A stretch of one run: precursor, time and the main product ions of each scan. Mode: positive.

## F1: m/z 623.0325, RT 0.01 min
mz,intensity
247.936,4
269.934,5
289.943,7
291.938,4
331.953,13
351.959,10
353.955,6
373.965,5
393.971,26
395.966,5
413.977,16
415.973,12
455.987,20
457.986,6
475.996,23
477.989,41
478.983,6
540.007,100
541.008,10
558.018,32
559.021,4
623.034,88

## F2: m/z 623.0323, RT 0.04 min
mz,intensity
269.935,5
289.944,9
311.945,5
329.959,6
331.953,14
333.949,5
351.957,10
353.957,5
393.970,24
395.964,6
413.975,16
415.971,18
455.986,20
457.982,6
475.994,25
477.990,41
478.986,5
540.007,100
541.010,12
558.018,36
559.025,6
623.032,97

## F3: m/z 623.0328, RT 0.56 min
mz,intensity
204.974,5
289.943,8
329.957,5
331.955,14
333.946,5
351.960,11
353.953,6
373.957,4
393.969,27
395.967,5
413.976,17
415.974,16
455.988,22
457.982,7
475.994,24
477.993,44
478.990,5
539.884,5
540.006,100
541.007,11
558.016,36
623.033,98

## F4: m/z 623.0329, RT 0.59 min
mz,intensity
125.990,4
287.945,6
289.941,9
290.927,5
291.939,5
311.946,4
329.955,5
331.954,12
351.961,10
393.970,22
413.974,15
415.971,15
455.989,21
457.983,7
475.994,26
477.990,46
478.992,5
540.006,100
541.007,11
558.018,32
559.020,5
623.031,84

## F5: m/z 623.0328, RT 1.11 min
mz,intensity
287.947,4
289.943,5
290.930,5
291.935,5
331.952,11
333.950,5
351.963,10
353.956,6
393.970,23
395.969,5
413.976,13
415.971,14
455.988,19
457.980,7
475.995,23
477.990,34
478.988,6
540.006,100
541.006,12
558.018,33
559.021,5
623.032,86

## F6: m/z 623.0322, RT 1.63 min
mz,intensity
204.975,5
287.943,5
289.944,8
291.935,6
311.946,5
331.952,14
351.959,10
353.956,8
373.969,6
393.970,29
413.974,18
415.967,14
455.989,24
457.985,8
475.992,29
477.989,43
478.985,5
540.005,98
541.007,15
558.019,37
559.029,6
623.030,100

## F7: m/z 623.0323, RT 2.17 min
mz,intensity
125.990,5
269.935,5
289.945,10
291.939,6
329.955,5
331.956,10
351.958,10
353.958,5
393.971,24
395.968,5
413.978,14
415.972,16
455.985,18
457.982,8
475.994,23
477.990,37
478.984,5
540.007,100
541.004,12
558.019,31
559.014,5
623.033,84

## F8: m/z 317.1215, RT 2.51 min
mz,intensity
140.048,9
151.037,9
152.037,9
166.051,9
167.066,26
170.050,17
178.065,24
179.028,22
182.056,43
183.065,23
194.056,100
195.095,10
197.079,53
203.077,8
204.079,9
219.071,9
220.070,20
221.081,18
223.060,13
235.099,10
251.092,10
263.079,11

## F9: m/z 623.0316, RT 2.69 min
mz,intensity
287.946,5
289.943,7
290.927,4
291.934,4
331.953,13
351.962,9
352.941,4
353.957,6
393.971,26
395.965,4
413.973,15
415.972,11
455.985,21
457.986,7
475.990,24
477.992,42
478.981,4
540.008,100
541.011,13
558.018,38
559.026,5
623.033,95

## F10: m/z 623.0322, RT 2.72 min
mz,intensity
287.943,5
289.944,9
291.937,5
329.958,5
331.952,11
333.950,4
351.959,12
353.955,6
373.969,5
393.970,25
395.969,6
413.975,16
415.970,16
455.989,21
457.981,7
475.994,23
477.990,47
478.974,4
540.005,100
541.009,13
558.015,37
623.032,96

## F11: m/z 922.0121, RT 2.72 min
mz,intensity
226.028,1
298.035,1
301.069,3
383.101,1
429.074,1
468.181,1
567.705,1
677.965,1
789.991,5
922.011,100

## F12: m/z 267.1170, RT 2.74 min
mz,intensity
109.011,7
125.060,8
127.038,7
147.035,7
150.057,8
163.112,9
167.007,7
171.066,8
174.084,7
176.110,7
178.068,14
181.047,100
182.051,19
189.080,7
191.119,8
194.076,6
206.107,20
220.136,11
222.113,8
237.108,6
248.135,8
267.113,15

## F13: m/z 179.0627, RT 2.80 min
mz,intensity
108.003,2
127.989,2
134.966,2
135.010,28
136.019,60
137.022,6
138.007,2
145.065,2
150.003,11
163.030,10
164.039,58
165.025,3
165.043,7
179.063,100

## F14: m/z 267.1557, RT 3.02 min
mz,intensity
130.064,11
131.082,14
144.056,18
145.101,25
159.080,28
160.083,12
161.062,29
170.074,14
171.075,12
173.064,12
174.070,12
187.073,33
191.111,13
203.066,15
204.078,47
216.078,15
217.076,20
219.099,16
231.101,13
249.104,20
265.139,13
267.157,100

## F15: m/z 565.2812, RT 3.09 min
mz,intensity
140.097,4
167.067,21
181.048,7
217.087,8
233.078,17
239.055,6
239.118,3
249.065,5
267.154,11
268.135,5
272.111,4
283.159,4
304.130,8
322.092,4
323.155,6
331.112,4
339.106,3
365.071,6
383.156,4
563.141,8
563.186,5
565.282,100

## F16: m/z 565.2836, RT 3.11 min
mz,intensity
167.068,86
170.051,9
171.118,9
173.065,8
181.043,10
187.073,11
199.063,12
203.061,9
217.083,32
231.104,13
239.088,8
246.101,9
265.106,15
267.155,16
279.104,10
301.167,8
307.102,8
319.105,8
323.145,18
383.144,10
563.177,12
565.280,100

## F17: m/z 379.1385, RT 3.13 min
mz,intensity
151.074,6
153.056,10
167.052,6
167.072,16
178.058,6
179.069,40
180.075,5
181.047,100
182.048,10
187.079,7
207.065,92
208.065,8
213.090,13
227.079,5
229.038,6
241.085,10
253.057,6
255.089,5
273.120,6
301.101,12
302.112,6
361.141,6

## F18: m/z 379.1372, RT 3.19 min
mz,intensity
133.060,7
137.056,10
147.044,14
151.079,8
162.068,10
165.058,5
167.068,14
179.067,45
180.074,15
181.047,100
182.056,9
197.039,5
207.065,79
208.068,14
213.092,5
241.086,8
269.077,5
273.118,9
287.082,5
301.107,7
302.114,5
333.125,5

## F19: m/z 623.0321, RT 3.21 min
mz,intensity
269.934,5
287.945,4
289.942,8
290.924,7
291.943,6
329.956,4
331.955,16
351.962,10
353.954,5
393.970,24
395.966,5
413.978,20
415.970,14
455.985,17
457.978,8
475.994,23
477.989,42
540.006,100
541.008,14
558.015,36
559.017,5
623.034,91

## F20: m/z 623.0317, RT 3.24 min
mz,intensity
269.939,5
289.942,7
311.947,5
331.954,12
333.951,6
351.958,9
353.956,6
373.964,6
393.971,25
411.983,5
413.975,15
415.970,11
455.988,21
457.979,6
475.992,26
477.992,36
478.985,6
540.006,100
541.009,12
558.016,34
559.014,4
623.033,89

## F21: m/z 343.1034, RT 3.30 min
mz,intensity
113.080,10
133.067,13
137.024,11
137.059,25
140.066,10
145.033,8
147.038,9
153.069,8
155.072,10
163.079,10
167.028,8
181.048,100
182.059,12
195.108,8
197.060,11
209.123,9
240.086,8
243.097,9
263.075,11
327.041,9
327.072,15
341.191,15

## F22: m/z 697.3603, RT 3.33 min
mz,intensity
137.069,6
167.066,6
181.053,11
192.040,8
227.126,8
263.084,12
267.148,9
285.146,7
301.099,8
319.096,23
349.164,6
369.218,17
383.164,7
416.172,9
417.121,8
429.075,7
433.197,7
435.199,7
437.177,8
437.217,7
622.010,9
697.367,100

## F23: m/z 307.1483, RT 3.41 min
mz,intensity
107.050,6
121.067,7
129.055,6
131.082,6
134.100,6
137.042,16
137.065,8
146.065,8
167.076,6
205.069,7
227.062,9
228.070,7
245.046,11
245.076,21
263.068,7
281.120,7
285.086,6
289.142,19
289.205,7
305.123,9
305.173,7
307.145,100

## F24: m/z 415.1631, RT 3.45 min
mz,intensity
173.060,3
189.046,6
209.046,6
227.056,21
227.093,4
233.073,4
245.069,82
246.075,9
247.068,5
263.079,100
264.084,12
281.085,8
286.093,5
413.204,3
415.164,7

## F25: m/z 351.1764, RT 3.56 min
mz,intensity
107.085,9
137.102,6
147.066,6
153.129,9
170.099,6
179.049,7
181.050,9
187.059,8
205.111,8
209.079,9
211.063,7
216.084,6
226.175,6
257.108,6
257.133,6
271.106,6
320.180,9
332.214,8
333.175,6
349.153,15
349.197,24
351.175,100

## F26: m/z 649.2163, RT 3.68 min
mz,intensity
123.045,17
137.061,21
153.057,16
155.067,17
165.053,18
180.077,17
181.048,100
181.087,14
182.092,36
183.064,26
191.069,16
197.044,80
197.081,13
207.065,43
208.070,30
209.080,44
210.086,41
225.077,29
226.086,23
375.106,96
376.108,33
387.101,13

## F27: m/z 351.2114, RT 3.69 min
mz,intensity
125.055,4
131.087,5
147.091,3
173.092,3
178.086,3
181.049,6
193.094,3
205.078,4
207.099,3
207.138,3
258.100,3
260.095,3
310.132,3
319.081,3
332.181,3
333.153,5
333.205,18
334.196,5
335.190,6
349.117,3
349.157,5
351.213,100

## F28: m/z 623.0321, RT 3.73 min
mz,intensity
287.944,5
289.943,8
290.928,5
311.956,5
331.958,10
351.959,11
353.952,5
373.960,5
393.966,22
395.963,6
413.977,18
415.972,16
455.984,22
457.983,7
475.995,22
477.989,40
478.985,8
540.007,100
541.008,12
558.020,32
559.027,5
623.032,80

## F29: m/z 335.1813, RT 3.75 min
mz,intensity
137.061,9
142.024,5
181.048,95
182.052,10
226.071,6
229.011,4
241.099,5
245.022,4
245.051,5
245.075,10
255.106,9
259.125,4
261.045,4
263.075,6
286.178,9
287.173,4
304.193,10
305.142,6
315.206,4
319.187,5
333.176,5
335.180,100

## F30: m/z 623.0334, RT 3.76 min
mz,intensity
269.931,5
289.944,7
290.928,5
331.951,16
351.961,8
353.957,5
371.965,5
373.966,5
393.968,30
395.967,6
411.981,5
413.976,15
415.970,15
455.988,24
457.978,8
475.994,26
477.988,42
478.984,7
540.004,100
541.007,12
558.015,31
623.032,95

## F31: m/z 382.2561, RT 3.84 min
mz,intensity
179.130,5
262.215,5
290.210,97
291.212,15
308.221,20
309.223,4
380.207,6
382.259,100

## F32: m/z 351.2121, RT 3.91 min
mz,intensity
107.048,7
125.093,6
135.081,8
135.118,7
145.064,6
155.080,6
161.100,8
164.038,6
167.112,5
171.112,9
173.060,13
181.049,9
207.096,6
216.051,8
322.151,6
331.153,5
331.189,7
333.157,5
333.206,9
335.235,5
349.200,22
351.214,100

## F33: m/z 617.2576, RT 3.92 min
mz,intensity
181.025,6
181.051,13
185.042,5
189.086,6
191.063,7
195.071,5
279.159,4
299.148,6
307.175,5
319.123,4
323.178,5
335.096,9
351.213,5
415.975,8
429.041,4
455.984,11
477.985,7
540.004,17
558.023,9
614.383,4
615.326,6
617.252,100

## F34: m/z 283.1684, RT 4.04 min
mz,intensity
97.104,5
105.067,6
107.047,100
108.052,11
115.070,6
121.057,5
125.094,9
133.065,10
145.055,7
147.091,5
149.135,6
152.049,5
163.032,6
165.128,5
175.105,7
178.075,6
188.094,5
189.125,8
211.072,5
214.109,5
275.061,5
281.158,6

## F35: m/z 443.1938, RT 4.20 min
mz,intensity
225.107,4
227.058,6
241.074,11
245.068,17
259.083,38
277.095,100
278.099,9

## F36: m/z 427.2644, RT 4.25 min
mz,intensity
95.089,3
97.069,3
113.085,3
137.057,3
140.050,4
155.092,4
177.078,4
179.098,4
181.054,5
183.115,3
209.117,3
213.041,5
225.110,5
237.039,3
253.127,3
261.181,3
283.067,4
285.128,5
304.228,3
393.230,4
425.250,16
427.266,100

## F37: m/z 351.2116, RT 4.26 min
mz,intensity
149.097,6
159.119,7
161.098,6
207.057,5
220.104,6
231.053,6
247.085,5
248.144,6
263.142,6
277.086,6
286.180,16
297.173,5
303.128,5
316.196,12
317.186,12
318.213,16
319.199,8
333.201,9
334.201,28
349.149,8
349.194,31
351.211,100

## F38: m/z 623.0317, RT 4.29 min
mz,intensity
287.949,5
289.944,5
291.936,4
311.941,5
331.954,12
351.960,11
371.962,4
373.964,4
391.975,4
393.969,19
413.977,12
415.972,15
455.987,18
475.993,23
477.989,39
478.976,5
540.007,100
541.010,13
558.017,30
559.005,4
621.345,4
623.035,91

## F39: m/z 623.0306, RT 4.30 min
mz,intensity
269.938,5
274.935,5
289.944,11
291.935,5
311.949,4
329.955,7
331.951,11
351.957,10
353.949,5
373.968,5
393.969,20
395.965,6
413.980,14
415.974,17
455.989,17
457.981,7
475.995,26
477.989,41
540.007,100
541.014,13
558.019,34
623.032,99

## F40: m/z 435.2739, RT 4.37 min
mz,intensity
108.089,3
123.082,5
127.112,3
167.014,3
181.047,3
190.104,3
207.021,3
267.160,5
319.158,3
321.241,3
328.225,4
335.183,3
347.187,3
415.230,5
417.198,4
417.260,7
418.257,3
419.259,4
433.206,11
433.237,16
433.255,17
435.268,100

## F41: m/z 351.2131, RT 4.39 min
mz,intensity
95.051,6
99.040,5
101.061,5
123.041,7
149.096,14
175.108,5
177.055,6
197.085,5
197.120,7
204.102,8
233.119,6
233.153,5
234.164,6
246.142,7
275.113,5
277.133,7
289.191,5
311.150,5
333.211,5
349.166,15
349.191,15
351.214,100

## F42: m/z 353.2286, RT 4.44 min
mz,intensity
133.088,6
147.072,6
159.081,10
177.115,6
181.083,8
188.110,6
207.095,7
209.092,6
217.043,9
231.052,6
243.144,10
247.080,8
263.152,6
278.099,6
278.135,7
289.217,8
291.184,6
334.235,6
335.208,6
351.115,8
351.211,100
353.230,54

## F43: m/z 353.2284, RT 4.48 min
mz,intensity
148.094,6
149.098,10
151.070,6
153.060,6
161.099,6
163.057,9
172.116,6
193.094,8
197.099,6
204.097,6
206.101,7
216.103,10
219.085,8
228.130,6
237.107,11
251.163,7
278.204,6
302.161,6
311.176,7
321.206,6
351.213,100
353.224,39

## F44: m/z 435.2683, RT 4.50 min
mz,intensity
105.071,3
145.103,3
177.098,3
181.049,3
193.126,3
214.086,3
251.122,6
291.115,3
291.189,6
292.186,3
300.166,4
311.096,3
323.138,3
347.225,4
356.202,3
415.251,3
417.252,12
418.251,9
419.263,3
433.219,15
433.255,14
435.271,100

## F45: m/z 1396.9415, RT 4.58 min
mz,intensity
412.283,14
413.287,4
430.294,31
431.296,8
448.304,30
449.307,9
466.315,100
467.319,29
468.323,5
931.626,36
932.629,20
933.635,6

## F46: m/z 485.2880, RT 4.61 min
mz,intensity
158.082,13
161.131,7
199.137,7
209.136,9
211.152,8
213.161,11
225.165,5
227.142,22
283.107,6
319.242,11
320.254,6
337.252,42
338.248,15
412.284,100
413.279,38
414.259,5
414.292,6
430.294,20
431.298,10
470.287,20
483.223,6
483.260,7

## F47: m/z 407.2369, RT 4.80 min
mz,intensity
111.082,5
125.057,5
131.084,6
136.070,4
145.107,4
149.057,4
161.092,6
168.990,4
181.112,5
185.093,4
189.090,4
191.097,5
229.145,6
234.076,4
246.157,4
251.106,4
302.140,5
349.193,5
377.192,5
389.216,4
405.219,14
407.236,100

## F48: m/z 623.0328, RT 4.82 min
mz,intensity
289.942,5
290.928,6
291.940,4
329.957,4
331.954,13
351.963,9
353.956,4
393.971,24
395.961,5
413.977,17
415.967,14
455.989,23
457.984,7
475.994,22
477.990,39
478.988,5
540.005,99
541.011,12
558.014,29
559.019,5
621.371,5
623.033,100

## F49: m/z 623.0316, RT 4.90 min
mz,intensity
269.937,5
289.941,9
291.938,5
329.958,4
331.953,9
333.948,4
349.960,5
351.961,10
353.957,5
393.968,18
395.974,5
413.975,14
415.972,12
455.991,19
457.986,5
475.992,23
477.990,44
540.006,90
541.007,14
558.014,33
559.024,6
623.031,100

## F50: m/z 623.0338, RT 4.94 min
mz,intensity
287.946,5
289.944,9
290.921,5
291.942,5
329.957,5
331.952,13
333.948,9
351.959,10
353.949,5
393.970,20
413.976,14
415.970,14
455.987,19
457.984,7
475.993,22
477.988,45
478.986,6
540.005,100
541.012,14
558.018,36
621.342,5
623.031,96

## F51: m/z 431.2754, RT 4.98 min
mz,intensity
111.076,5
125.095,7
131.083,9
133.096,4
135.076,5
143.083,4
145.100,8
153.089,4
157.080,5
159.116,4
165.129,4
181.125,4
189.129,5
227.135,7
227.180,6
229.156,5
255.179,5
355.253,4
412.228,4
412.280,5
429.242,6
431.271,100

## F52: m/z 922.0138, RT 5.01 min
mz,intensity
99.035,3
305.101,3
414.300,4
415.310,6
439.210,5
441.175,3
441.253,4
451.253,3
470.282,3
471.168,4
471.200,3
472.166,4
472.304,84
473.305,18
474.323,3
488.288,4
494.269,3
507.286,4
790.012,3
919.525,4
919.559,4
922.014,100

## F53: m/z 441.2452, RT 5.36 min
mz,intensity
111.065,3
127.065,5
149.126,3
157.098,3
165.089,4
189.132,4
201.161,4
215.133,4
220.082,5
221.141,3
223.131,4
225.117,5
243.140,4
259.168,3
260.201,3
307.233,5
308.246,6
316.192,12
372.204,3
439.231,7
439.338,4
441.247,100

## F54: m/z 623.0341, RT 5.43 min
mz,intensity
282.277,10
287.944,5
289.943,6
329.960,5
331.955,16
351.960,8
353.959,6
354.949,6
393.971,23
395.973,6
413.979,14
415.970,15
455.987,21
457.990,7
475.993,22
477.987,37
478.971,5
478.995,6
540.006,100
541.003,14
558.017,31
623.035,94

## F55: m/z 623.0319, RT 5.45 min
mz,intensity
247.931,5
269.938,8
282.276,10
289.940,8
291.939,6
322.272,6
331.953,14
351.962,9
353.960,5
393.968,22
395.963,5
411.980,5
413.979,14
415.966,14
455.986,21
475.994,26
477.989,37
478.991,5
540.007,99
541.007,11
558.018,36
623.033,100

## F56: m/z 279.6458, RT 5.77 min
mz,intensity
104.105,10
112.988,8
124.995,9
131.001,13
149.003,10
149.020,12
163.007,7
167.018,13
172.953,4
181.030,7
184.070,100
190.964,12
203.100,5
216.980,26
224.101,8
228.979,14
240.093,11
241.105,5
244.012,5
244.031,6
246.993,7
258.045,7

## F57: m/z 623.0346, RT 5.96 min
mz,intensity
289.945,6
290.930,4
292.920,4
329.959,5
331.951,9
351.957,9
373.969,5
393.971,25
413.978,17
415.971,13
455.988,20
457.980,5
475.994,21
477.926,5
477.987,38
478.985,7
540.005,100
541.008,11
558.017,34
559.022,5
621.382,6
623.032,80

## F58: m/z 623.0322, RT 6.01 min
mz,intensity
125.990,5
289.945,9
329.959,5
331.954,14
349.970,5
351.959,12
352.936,5
391.972,6
393.966,25
413.973,18
415.975,12
416.957,6
455.989,17
457.976,7
475.995,23
477.990,43
478.989,5
540.007,100
541.016,15
558.021,36
621.377,8
623.031,98

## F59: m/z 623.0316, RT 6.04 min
mz,intensity
125.990,6
245.929,6
289.941,9
331.955,8
351.962,8
393.971,19
411.983,6
413.975,13
415.971,15
455.985,19
457.974,6
475.997,22
477.000,5
477.987,36
478.995,6
539.892,6
540.005,100
541.003,16
558.019,30
621.315,7
621.366,9
623.032,87

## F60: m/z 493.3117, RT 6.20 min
mz,intensity
104.104,21
124.997,7
167.068,9
184.072,100
491.303,4
493.311,56

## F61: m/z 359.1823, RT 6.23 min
mz,intensity
105.032,85
106.033,6
163.075,100
164.078,7
359.184,20

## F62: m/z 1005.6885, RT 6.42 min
mz,intensity
104.104,15
184.072,37
487.271,4
506.361,7
524.371,100
525.373,31
526.375,6
546.352,8
547.349,3

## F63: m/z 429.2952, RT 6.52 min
mz,intensity
105.067,2
107.082,2
115.074,1
133.100,1
157.102,1
159.105,2
159.121,1
161.137,1
177.127,1
178.136,1
184.072,2
199.151,1
233.195,1
237.163,1
311.296,2
362.138,1
371.287,2
412.327,1
413.228,1
426.379,2
427.365,1
429.294,100

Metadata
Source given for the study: animalia
Acquired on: maXis
Preparation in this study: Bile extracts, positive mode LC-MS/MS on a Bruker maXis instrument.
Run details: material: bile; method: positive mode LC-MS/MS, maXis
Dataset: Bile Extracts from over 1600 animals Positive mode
